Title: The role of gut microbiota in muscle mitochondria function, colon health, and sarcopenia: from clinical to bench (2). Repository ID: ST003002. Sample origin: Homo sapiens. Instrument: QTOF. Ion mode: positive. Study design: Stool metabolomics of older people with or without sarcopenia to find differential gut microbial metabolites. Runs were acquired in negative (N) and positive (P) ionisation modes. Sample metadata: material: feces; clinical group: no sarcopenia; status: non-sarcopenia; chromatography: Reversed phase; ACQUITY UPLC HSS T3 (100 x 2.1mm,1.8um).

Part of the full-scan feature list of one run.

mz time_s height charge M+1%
922.0 11 3.1e5 - -
922.0 16 3.0e5 - -
922.0 35 3.1e5 - -
327.9 41 2.5e3 - -
376.9 42 5.5e3 1 16
136.9 42 4.3e4 1 1
316.9 42 7.2e3 1 6
414.9 42 3.3e3 - -
218.9 42 2.9e3 - -
332.9 43 2.3e4 1 4
234.9 43 1.6e4 - -
528.8 43 3.6e3 - -
236.9 43 2.5e3 - -
626.8 43 2.5e3 - -
512.9 43 2.4e3 - -
610.8 43 2.0e3 - -
430.9 43 1.9e3 - -
223.0 43 3.5e3 - -
309.1 44 2.4e3 - -
212.8 44 2.2e3 - -
166.0 44 2.0e3 - -
199.1 44 1.9e3 - -
407.0 44 1.9e3 - -
296.1 45 6.2e3 - -
236.0 47 3.3e4 - -
238.0 47 2.8e3 - -
332.9 47 4.7e3 1 30
234.9 47 4.4e3 - -
432.0 48 2.4e3 - -
236.0 48 3.6e4 1 5
203.1 49 3.4e4 1 5
199.1 49 9.8e3 - -
102.1 49 3.5e3 - -
220.0 49 2.3e3 - -
104.1 49 5.7e4 1 5
198.1 49 1.5e4 - -
84.1 49 4.8e3 1 11
170.1 49 3.6e3 - -
114.1 49 3.5e3 - -
132.1 49 2.5e3 - -
